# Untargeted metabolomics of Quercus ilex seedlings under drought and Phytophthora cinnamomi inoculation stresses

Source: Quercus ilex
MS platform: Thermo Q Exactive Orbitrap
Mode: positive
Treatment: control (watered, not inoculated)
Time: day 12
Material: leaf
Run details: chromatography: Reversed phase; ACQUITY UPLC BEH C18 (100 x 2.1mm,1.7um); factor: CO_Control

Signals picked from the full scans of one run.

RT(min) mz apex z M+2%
5.69 429.173 3.8e6 1 -
5.69 139.111 3.7e6 1 -
5.69 609.230 2.1e6 1 -
5.69 347.169 1.7e6 - -
5.69 125.059 1.7e6 - -
5.69 303.122 1.4e6 - -
5.70 311.148 1.2e7 1 -
5.70 447.222 9.0e6 1 -
5.70 465.232 7.2e6 1 -
5.70 491.163 5.5e6 1 7
5.70 327.158 2.0e6 1 -
5.70 105.070 1.8e6 - -
5.70 486.207 1.6e6 - -
5.70 505.225 1.5e6 - -
5.71 482.259 9.1e6 1 -
5.71 252.093 2.7e6 2 -
5.71 93.070 1.4e6 - -
5.71 123.117 1.0e7 1 -
5.72 366.212 9.1e6 1 -
5.72 187.132 2.8e6 1 -
5.72 345.133 7.8e6 1 -
5.72 347.148 7.8e6 1 -
5.72 375.143 6.8e6 1 -
5.72 595.214 6.3e6 1 7
5.72 109.101 6.2e6 1 -
5.72 127.111 4.9e6 1 -
5.72 477.193 4.6e6 1 -
5.72 489.231 1.5e6 1 -
5.73 227.164 9.5e6 1 -
5.73 411.198 5.8e6 1 -
5.73 592.265 3.0e6 - -
5.73 201.148 2.8e6 1 -
5.73 331.174 2.6e6 1 -
5.73 485.198 1.6e6 - -
5.73 147.116 1.4e6 - -
5.73 389.216 1.4e6 - -
5.74 591.261 1.1e7 - -
5.74 289.164 6.9e6 1 -
5.74 353.156 5.2e6 1 -
5.74 569.279 3.8e6 - -
5.74 253.143 3.8e6 1 -
5.74 303.049 3.7e6 1 -
5.74 271.153 2.0e6 - -
5.74 235.132 1.4e6 - -
5.75 601.118 8.8e6 1 7
5.75 433.206 6.8e6 1 -
5.75 371.206 3.5e6 1 -
5.75 457.073 2.5e6 1 -
5.75 328.259 1.1e7 1 -
5.75 468.243 9.3e6 1 5
5.75 415.195 5.0e6 1 -
5.75 397.185 2.7e6 - -
5.75 245.085 2.5e6 2 -
5.75 623.099 1.6e6 1 -
5.76 697.521 5.1e6 1 9
5.76 360.255 6.2e6 2 -
5.76 335.133 1.6e6 - -
5.77 225.148 8.8e6 1 -
5.77 427.193 4.9e6 1 -
5.77 413.214 1.7e6 1 -
5.77 373.183 2.4e6 - -
5.77 491.173 1.9e6 - -
5.77 391.174 1.5e6 1 -
5.78 431.188 5.0e6 1 -
5.78 426.232 3.0e6 1 -
5.78 333.190 1.4e6 - -
5.79 135.117 1.2e7 1 -
5.79 627.240 7.9e6 1 8
5.79 621.272 2.9e6 1 -
5.80 249.146 1.1e7 1 -
5.80 477.193 8.6e6 1 -
5.80 193.158 4.6e6 1 -
5.80 561.157 2.7e6 1 -
5.80 251.161 1.8e6 1 -
5.80 473.180 1.6e6 1 -
5.80 315.180 1.4e6 - -
5.80 350.217 4.5e6 1 -
5.80 378.248 1.7e6 1 -
5.80 497.126 1.6e6 1 -
5.81 503.209 6.9e6 1 -
5.81 429.172 3.5e6 1 -
5.81 481.227 1.6e6 1 -
5.81 541.224 1.4e6 1 -
5.82 501.193 1.6e6 1 -
5.82 343.136 1.5e6 - -
5.83 137.132 3.8e6 1 -
5.83 427.157 1.9e6 1 -
5.83 155.143 1.9e6 - -
5.83 449.177 7.4e6 1 5
5.83 401.287 2.8e6 1 -
5.85 547.235 5.6e6 1 6
5.85 415.195 5.5e6 1 -
5.85 468.243 5.1e6 1 -
5.85 579.219 3.7e6 1 -
5.85 369.151 2.8e6 1 -
5.85 397.185 2.7e6 1 -
5.85 447.146 2.7e6 1 -
5.85 593.164 2.5e6 1 -
5.85 245.085 2.5e6 - -
5.85 437.122 2.1e6 1 -
5.85 145.086 1.4e6 - -
5.85 249.112 3.1e6 1 -
5.85 413.178 2.7e6 1 -
5.85 434.274 2.1e6 1 -
5.86 185.114 1.0e7 1 -
5.86 133.101 6.2e6 1 -
5.86 471.183 5.9e6 1 -
5.86 409.183 5.5e6 1 -
5.86 163.132 3.8e6 1 -
5.86 221.153 1.6e6 - -
5.86 191.143 1.2e7 1 -
5.86 406.243 5.5e6 1 -
5.86 173.132 3.8e6 1 -
5.86 147.117 2.0e6 - -
5.86 449.201 1.8e6 1 -
5.86 238.141 1.6e6 - -
5.87 216.159 5.3e6 1 -
5.87 389.216 1.6e6 1 -
5.87 325.128 1.5e6 - -
5.87 493.167 1.4e6 - -
5.88 449.107 3.2e6 1 -
5.88 114.091 2.3e6 - -
5.88 304.117 2.9e6 - -
5.89 569.279 1.1e7 1 7
5.89 586.306 4.1e6 1 -
5.89 583.453 3.6e6 1 -
5.89 631.128 1.2e7 1 9
5.89 302.690 5.0e6 2 -
5.89 611.484 4.3e6 1 6
5.89 193.086 2.7e6 1 -
5.89 653.110 2.5e6 1 -
5.89 294.708 2.2e6 2 -
5.89 396.309 1.5e6 2 -
5.89 407.169 1.4e6 1 -
5.90 209.114 7.2e6 1 -
5.91 211.096 1.4e6 - -
5.91 435.222 5.5e6 1 -
5.91 233.117 3.1e6 1 -
5.91 163.111 2.9e6 1 -
5.91 453.172 2.5e6 1 -
5.91 461.856 2.2e6 2 -
5.91 451.216 1.8e6 1 -
5.91 251.127 1.8e6 - -
5.91 539.269 1.6e6 1 -
5.91 369.190 1.4e6 1 -
5.92 561.251 5.0e6 1 7
5.92 219.101 2.8e6 1 -
5.92 283.154 2.4e6 1 -
5.92 193.158 8.7e6 1 -
5.92 413.214 2.0e6 1 -
5.93 251.161 3.5e6 1 -
5.93 489.230 2.7e6 - -
5.93 107.049 1.4e6 - -
5.93 459.125 3.0e6 1 -
5.93 525.230 1.9e6 1 -
5.93 503.248 1.9e6 1 -
5.93 417.142 1.7e6 1 -
5.93 523.178 1.6e6 1 -
5.93 419.311 1.4e6 2 -
5.94 321.130 5.8e6 1 -
5.94 627.240 5.0e6 1 8
5.94 378.248 3.7e6 1 -
5.94 299.148 3.6e6 1 -
5.94 515.208 1.4e6 1 -
5.94 451.156 5.6e6 1 -
5.94 401.287 3.5e6 1 -
5.94 413.177 3.3e6 1 -
5.94 417.211 2.7e6 1 -
5.94 229.085 2.2e6 - -
5.94 531.240 1.8e6 1 -
5.95 137.096 5.9e6 - -
5.95 725.370 2.8e6 1 -
5.95 83.085 1.4e6 - -
5.96 151.111 8.2e6 1 -
5.96 399.271 7.7e6 1 -
5.96 359.278 1.4e6 - -
5.96 647.230 1.4e6 1 -
5.97 347.148 7.4e6 1 -
5.97 345.133 6.5e6 1 -
5.97 107.085 6.4e6 1 -
5.97 595.214 5.7e6 1 7
5.97 165.127 5.4e6 1 -
5.97 375.143 5.3e6 1 -
5.97 377.289 1.6e6 - -
5.97 741.404 1.2e7 1 11
5.97 390.179 5.3e6 2 -
5.97 455.158 4.1e6 1 -
5.98 507.112 4.2e6 1 -
5.98 259.057 2.5e6 - -
5.98 575.279 1.9e6 2 -
5.98 965.412 1.6e6 1 -
5.98 123.080 1.6e6 - -
5.98 135.080 9.2e6 1 -
5.98 237.075 7.9e6 1 -
5.98 121.101 7.6e6 1 -
5.98 173.132 5.0e6 1 -
5.98 163.148 4.4e6 1 -
5.98 409.161 4.0e6 1 -
5.98 424.117 3.0e6 1 -
5.98 353.195 2.8e6 1 -
5.98 105.070 2.5e6 - -
5.98 122.072 2.1e6 - -
5.98 337.209 1.9e6 1 -
5.98 377.159 1.8e6 - -
5.99 373.183 2.7e6 - -
5.99 452.248 2.6e6 1 -
5.99 147.116 2.4e6 - -
5.99 205.080 2.2e6 2 -
5.99 214.085 1.6e6 2 -
5.99 503.209 1.6e6 - -
5.99 517.263 1.6e6 - -
5.99 899.402 1.4e6 1 -
5.99 477.211 5.2e6 1 -
5.99 476.212 4.5e6 - -
5.99 524.248 4.4e6 1 15
5.99 521.162 2.7e6 1 -
5.99 345.154 2.7e6 1 -
6.00 227.164 6.3e6 - -
6.00 249.146 3.2e6 1 -
6.00 327.143 1.7e6 - -
6.00 168.102 1.4e6 - -
6.00 529.203 5.3e6 1 35
6.00 165.091 2.0e6 - -
6.00 193.049 1.6e6 - -
6.00 473.162 1.4e6 - -
6.01 287.054 9.0e6 1 -
6.01 171.149 4.2e6 1 -
6.01 511.178 3.4e6 1 -
6.01 471.089 9.4e6 1 5
6.01 485.199 2.9e6 1 -
6.02 340.259 3.7e6 2 -
6.02 615.133 2.1e6 1 -
6.02 345.169 2.2e6 1 -
6.02 211.096 2.2e6 - -
6.02 471.183 1.9e6 1 -
6.03 517.224 1.1e7 1 4
6.03 416.797 1.1e7 2 -
6.03 327.158 3.1e6 1 -
6.03 810.605 2.8e6 1 18
6.03 495.242 2.0e6 1 -
6.03 525.230 6.0e6 1 -
6.03 503.248 4.4e6 1 -
6.03 547.235 2.1e6 1 -
6.03 271.101 1.8e6 2 -
6.04 507.220 1.9e6 1 -
6.04 585.123 1.9e6 1 -
6.05 369.151 2.1e6 1 -
6.06 211.169 7.2e6 1 -
6.06 371.167 4.4e6 1 -
6.06 556.295 3.3e6 1 -
6.06 169.122 3.3e6 1 -
6.06 251.161 2.9e6 1 -
6.06 289.112 2.0e6 2 -
6.06 331.174 1.8e6 1 -
6.06 343.172 1.7e6 - -
6.06 415.195 1.6e6 1 -
6.06 127.111 1.4e6 - -
6.06 539.269 5.5e6 1 6
6.06 543.240 2.1e6 1 -
6.07 225.148 6.2e6 1 -
6.07 489.230 3.9e6 1 -
6.07 427.193 3.8e6 1 -
6.07 179.143 3.7e6 1 -
6.07 406.243 2.7e6 1 -
6.08 361.164 2.1e6 1 -
6.08 477.193 1.7e6 1 -
6.08 501.099 1.2e7 1 5
6.08 207.099 1.1e7 - -
6.08 509.128 9.6e6 1 5
6.08 317.065 7.6e6 1 -
6.08 531.110 3.2e6 1 -
6.08 409.146 2.8e6 1 -
6.08 347.075 2.5e6 1 -
6.09 579.203 5.8e6 1 -
6.09 331.153 5.1e6 1 -
6.09 501.230 3.3e6 1 -
6.09 325.128 3.2e6 1 -
6.09 574.247 1.4e6 - -
6.09 473.198 2.2e6 1 -
6.09 417.282 2.2e6 1 -
6.09 383.146 1.7e6 1 -
6.09 463.216 1.4e6 1 25
6.11 249.112 2.6e6 1 -
6.12 595.235 3.9e6 1 -
6.12 401.286 3.2e6 1 -
6.12 416.263 5.6e6 1 -
6.12 789.186 2.8e6 1 -
6.12 170.153 1.7e6 - -
6.13 221.093 2.6e6 2 -
6.13 469.185 2.1e6 1 -
6.13 455.158 1.6e6 - -
6.13 173.081 1.6e6 - -
6.13 151.111 9.1e6 1 -
6.13 763.386 7.8e6 1 13
6.13 380.191 7.5e6 1 -
6.13 363.164 6.4e6 1 -
6.13 581.235 3.7e6 - -
6.13 205.080 2.6e6 2 -
6.13 149.132 2.5e6 - -
6.13 255.090 2.5e6 - -
6.13 409.161 2.1e6 1 -
6.13 217.107 2.1e6 - -
6.13 390.179 1.7e6 2 -
6.13 188.164 1.7e6 - -
6.13 173.132 1.6e6 - -
6.13 167.143 1.5e6 - -
6.14 505.203 3.7e6 1 -
6.14 345.154 3.5e6 1 -
6.14 163.148 2.3e6 - -
6.14 575.267 2.2e6 - -
6.14 500.248 1.8e6 1 -
6.15 124.120 1.0e7 - -
6.15 133.101 4.8e6 1 -
6.15 297.135 1.6e6 2 -
6.15 169.122 7.1e6 1 -
6.15 137.096 4.5e6 1 -
6.15 389.189 2.8e6 2 -
6.16 333.190 1.7e6 - -
6.16 407.173 8.9e6 1 -
6.16 230.175 3.5e6 - -
6.16 459.219 2.9e6 1 -
6.16 199.132 2.8e6 - -
6.16 413.191 2.1e6 - -
6.16 606.246 2.0e6 1 -
6.16 333.205 1.9e6 1 -
6.16 302.080 1.8e6 - -
6.16 561.323 1.6e6 1 -
6.16 131.085 1.5e6 - -
6.16 351.216 1.4e6 - -
6.17 229.080 8.2e6 1 -
6.17 81.070 8.1e6 1 -
6.17 95.085 6.9e6 1 -
6.17 422.138 6.1e6 1 -
6.17 109.065 5.2e6 - -
6.17 119.085 4.6e6 - -
6.17 591.283 4.1e6 1 -
6.17 93.070 3.8e6 - -
6.17 223.073 2.8e6 - -
6.17 413.213 2.6e6 - -
6.17 91.054 2.5e6 - -
6.17 391.196 2.2e6 1 -
6.17 429.209 1.5e6 1 -
6.17 579.220 1.5e6 - -
6.17 202.143 8.9e6 1 -
6.17 535.177 4.2e6 1 -
6.17 261.145 3.2e6 1 -
6.17 373.182 3.1e6 1 -
6.17 483.242 2.7e6 1 -
6.17 425.146 2.4e6 - -
6.17 208.054 2.3e6 - -
6.17 241.036 2.3e6 - -
6.17 97.064 1.9e6 - -
6.17 79.054 1.9e6 - -
6.17 103.054 1.4e6 - -
6.18 505.224 7.4e6 1 -
6.18 221.153 4.2e6 1 -
6.18 411.198 2.9e6 1 -
6.18 270.072 2.4e6 - -
6.18 253.091 2.1e6 - -
6.18 777.308 2.0e6 1 -
6.18 525.157 1.4e6 - -
6.19 545.256 5.2e6 1 -
6.19 657.250 3.9e6 1 -
6.19 421.153 1.7e6 - -
6.19 829.288 1.6e6 1 -
6.19 429.172 1.4e6 - -
6.19 339.141 2.9e6 1 -
6.19 507.221 2.3e6 1 -
6.19 219.101 1.4e6 - -
6.20 209.080 5.2e6 1 -
6.20 447.183 2.7e6 1 -
6.20 325.127 2.6e6 1 -
6.20 153.091 2.5e6 - -
6.20 489.230 2.0e6 - -
6.20 191.104 1.8e6 - -
6.20 541.357 1.5e6 1 -
6.20 315.158 1.4e6 - -
6.20 183.138 1.4e6 - -
6.20 213.112 9.3e6 1 -
6.20 195.101 9.1e6 1 -
6.20 397.219 8.8e6 1 -
6.20 213.184 8.8e6 1 -
6.20 135.080 8.1e6 1 -
6.20 227.127 7.2e6 1 -
6.20 195.174 5.1e6 1 -
6.20 265.140 4.5e6 1 -
6.20 579.202 3.7e6 1 -
6.20 563.339 2.9e6 1 -
6.20 283.048 2.9e6 - -
6.20 477.211 2.7e6 1 -
6.20 312.152 1.7e6 - -
6.20 473.198 1.7e6 - -
6.21 216.123 1.1e7 1 -
6.21 177.163 8.9e6 1 -
6.21 560.269 3.9e6 1 -
6.21 199.096 3.6e6 - -
6.21 375.237 2.6e6 1 -
6.21 291.098 1.8e6 2 -
6.21 472.222 1.5e6 - -
6.21 284.034 1.4e6 - -
